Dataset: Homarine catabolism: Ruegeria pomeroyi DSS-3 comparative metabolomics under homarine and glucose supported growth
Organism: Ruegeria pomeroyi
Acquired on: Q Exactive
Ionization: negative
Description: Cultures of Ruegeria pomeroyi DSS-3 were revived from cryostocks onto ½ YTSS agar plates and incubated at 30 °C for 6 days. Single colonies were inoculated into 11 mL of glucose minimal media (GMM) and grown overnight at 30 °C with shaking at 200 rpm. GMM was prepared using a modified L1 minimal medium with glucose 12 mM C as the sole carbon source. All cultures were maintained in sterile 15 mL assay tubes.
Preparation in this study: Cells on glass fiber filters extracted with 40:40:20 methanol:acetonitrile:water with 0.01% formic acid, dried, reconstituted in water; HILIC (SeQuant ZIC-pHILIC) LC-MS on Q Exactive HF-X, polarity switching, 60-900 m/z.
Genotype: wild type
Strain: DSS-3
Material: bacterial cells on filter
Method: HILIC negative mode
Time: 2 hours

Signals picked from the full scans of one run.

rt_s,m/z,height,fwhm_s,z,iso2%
943,161.0823,5.4e4,13,-,-
943,77.9683,5.3e4,37,-,-
943,154.0613,4.9e4,10,-,-
943,119.0603,4.8e4,20,-,-
943,98.0347,4.7e4,20,-,-
943,191.0568,4.7e4,18,-,-
943,210.0782,4.4e4,45,-,-
943,120.0192,4.1e4,16,-,-
943,225.0890,4.1e4,10,-,-
943,137.0458,3.7e4,7,-,-
944,194.9392,1.0e5,37,-,-
944,157.0112,6.3e4,115,-,-
944,192.9102,5.1e4,42,-,-
944,80.9156,3.9e4,21,-,-
944,72.9918,3.8e4,45,-,-
944,112.0391,3.7e4,23,-,-
945,94.0034,4.1e4,16,-,-
946,61.0264,4.6e4,12,-,-
946,61.0046,4.3e4,7,-,-
947,66.0085,3.4e5,5,-,-
947,118.9409,2.0e5,63,-,-
947,98.9547,1.9e5,4,-,-
947,99.9245,1.4e5,4,-,-
948,98.9655,6.1e4,20,-,-
948,128.0091,3.6e4,34,-,-
949,96.9684,3.7e5,18,-,-
949,82.9597,3.9e4,43,-,-
949,234.9322,3.9e4,47,-,-
950,61.0167,1.1e5,11,-,-
950,67.0289,5.7e4,29,-,-
950,61.0265,4.7e4,19,-,-
950,139.9745,3.6e4,8,-,-
952,131.0353,2.7e5,11,-,-
952,130.0400,2.3e5,13,-,-
952,157.0510,2.0e5,12,-,-
952,162.0664,1.5e5,12,-,-
952,175.0618,1.4e5,14,-,-
952,93.0082,9.9e4,13,-,-
952,135.0666,5.5e4,6,-,-
952,89.0132,5.4e4,20,-,-
952,135.0301,5.4e4,19,-,-
952,183.0669,5.2e4,29,-,-
952,201.0774,5.2e4,10,-,-
952,120.0192,4.8e4,11,-,-
952,228.0887,4.6e4,10,-,-
952,129.0546,4.5e4,32,-,-
952,188.0569,3.6e4,9,-,-
952,110.0235,3.6e4,22,-,-
953,122.0348,1.8e5,11,-,-
953,121.0396,1.3e5,11,-,-
953,90.0085,9.2e4,9,-,-
953,164.0820,3.6e4,7,-,-
954,90.9701,3.8e5,44,-,-
954,96.9762,2.4e5,22,-,-
954,151.0503,3.8e4,15,-,-
954,160.0619,3.5e4,12,-,-
956,100.9844,1.7e5,173,-,-
956,61.0048,3.6e4,6,-,-
958,123.9010,3.8e4,16,-,-
959,114.9329,5.9e4,40,-,-
961,196.9282,3.8e4,10,-,-
961,115.0025,3.7e4,19,-,-
964,244.9057,3.6e4,22,-,-
965,122.0348,1.7e5,8,-,-
965,61.0165,1.5e5,6,-,-
965,66.0085,1.1e5,10,-,-
966,103.0388,4.0e4,44,-,-
966,126.0297,3.5e4,22,-,-
968,112.9844,3.4e5,123,-,-
968,235.9532,4.8e4,44,-,-
969,135.0553,5.2e4,17,-,-
969,61.0266,5.0e4,16,-,-
969,178.0613,4.0e4,9,-,-
969,210.0781,3.9e4,21,-,-
969,201.0773,3.9e4,16,-,-
969,191.0932,3.9e4,13,-,-
969,135.0301,3.5e4,9,-,-
970,172.0620,8.2e4,7,-,-
970,174.0666,3.9e4,6,-,-
971,120.0192,5.9e4,7,-,-
971,116.0242,5.4e4,8,-,-
971,161.0825,4.5e4,10,-,-
971,94.0034,4.0e4,8,-,-
971,200.0937,3.6e4,9,-,-
972,98.0347,4.4e4,14,-,-
972,164.0820,3.5e4,16,-,-
973,61.0167,1.8e5,9,-,-
973,224.9059,4.5e4,59,-,-
973,98.9653,4.4e4,6,-,-
973,178.9333,3.6e4,27,-,-
975,166.9565,7.8e4,134,-,-
976,96.9762,2.5e5,16,-,-
976,98.9478,1.3e5,45,-,-
977,209.0086,2.7e5,9,-,-
977,165.0184,1.2e5,11,-,-
977,112.0391,3.6e4,18,-,-
978,158.9431,4.5e4,35,-,-
981,204.9127,5.9e4,19,-,-
981,80.9156,4.7e4,19,-,-
982,90.9701,4.1e5,5,-,-
985,61.0257,5.7e4,15,-,-
985,154.0613,3.5e4,12,-,-
986,96.9762,2.2e5,22,-,-
986,162.9592,1.4e5,149,-,-
986,107.0370,3.8e4,20,-,-
987,178.9332,4.0e4,11,-,-
988,152.9166,3.8e4,7,-,-
988,160.0618,3.7e4,8,-,-
988,76.9868,3.6e4,15,-,-
989,188.9387,7.0e4,66,-,-
989,199.1698,4.8e4,13,-,-
989,151.0615,4.4e4,11,-,-
989,228.0695,4.2e4,53,-,-
989,156.9956,3.6e4,19,-,-
989,105.9347,3.5e4,8,-,-
990,201.0775,4.3e4,8,-,-
991,90.0085,6.7e4,12,-,-
992,61.0166,1.3e5,7,-,-
992,262.9074,5.3e4,68,-,-
995,61.0041,5.2e4,12,-,-
997,61.0170,1.2e5,10,-,-
998,855.2549,5.8e4,14,1,-
998,68.9945,5.2e4,36,-,-
998,61.0267,4.5e4,8,-,-
998,226.8162,4.2e4,60,-,-
998,258.9210,4.1e4,21,-,-
999,244.9056,4.4e4,67,-,-
999,72.9918,3.6e4,20,-,-
1000,213.0581,5.2e4,6,-,-
1000,129.0546,4.0e4,57,-,-
1002,152.0343,4.6e4,87,-,-
1002,284.4136,3.8e4,6,-,-
1003,66.0085,1.9e5,7,-,-
1003,76.9867,7.2e4,11,-,-
1003,94.0034,7.0e4,19,-,-
1003,84.0191,5.4e4,17,-,-
1003,112.0391,5.3e4,15,-,-
1003,154.0612,4.6e4,14,-,-
1003,160.0619,3.7e4,11,-,-
1004,122.0348,2.8e5,16,-,-
1004,136.0505,2.7e5,28,-,-
1004,133.0508,2.7e5,8,-,-
1004,123.0552,2.2e5,12,-,-
1004,107.0239,1.8e5,9,-,-
1004,144.0557,1.7e5,4,-,-
1004,121.0396,1.4e5,11,-,-
1004,93.0081,1.3e5,9,-,-
1004,119.0239,1.3e5,4,-,-
1004,146.0713,1.3e5,8,-,-
1004,172.0621,1.1e5,5,-,-
1004,173.0459,1.1e5,4,-,-
1004,202.0728,1.1e5,5,-,-
1004,111.0188,1.0e5,28,-,-
1004,152.0455,9.4e4,6,-,-
1004,135.0553,8.5e4,7,-,-
1004,89.0133,7.8e4,7,-,-
1004,164.0457,7.8e4,10,-,-
1004,96.0554,7.6e4,11,-,-
1004,225.0890,7.1e4,5,-,-
1004,184.0621,7.0e4,5,-,-
1004,123.0188,6.4e4,6,-,-
1004,174.0665,6.2e4,10,-,-
1004,191.0932,5.9e4,9,-,-
1004,188.0571,5.8e4,10,-,-
1004,183.0668,5.1e4,22,-,-
1004,179.0567,5.0e4,7,-,-
1004,200.0937,5.0e4,12,-,-
1004,126.0297,4.7e4,22,-,-
1004,156.0558,4.7e4,7,-,-
1004,205.0724,4.6e4,25,-,-
1004,193.0724,4.5e4,9,-,-
1004,174.0777,4.4e4,10,-,-
1004,178.0614,4.3e4,17,-,-
1004,246.9297,4.2e4,25,-,-
1004,191.0568,3.9e4,34,-,-
1004,203.0932,3.5e4,10,-,-
1005,427.1240,4.0e4,10,-,-
1006,112.9360,6.4e4,10,-,-
1006,100.0028,4.4e4,18,-,-
1007,151.0504,3.8e4,16,-,-
1007,107.0369,3.8e4,9,-,-
1008,61.0025,1.6e5,5,-,-
1008,84.0271,3.6e4,10,-,-
1009,61.0357,9.0e4,7,-,-
1009,115.0025,4.0e4,6,-,-
1009,202.1190,3.6e4,8,-,-
1010,61.0162,1.3e5,7,-,-
1010,139.9744,3.5e4,12,-,-
1011,101.0596,1.3e5,339,-,-
1011,116.9584,4.3e4,33,-,-
1011,103.0388,3.5e4,34,-,-
1012,214.0799,1.1e5,70,-,-
1012,158.9430,3.9e4,28,-,-
1013,96.9762,1.9e5,45,-,-
1013,652.2107,5.4e4,13,-,-
1013,178.9332,3.5e4,17,-,-
1014,227.2012,3.5e4,25,-,-
1015,216.1348,1.2e5,24,-,-
1015,180.9574,8.0e4,55,-,-
1016,128.0342,2.2e5,151,-,-
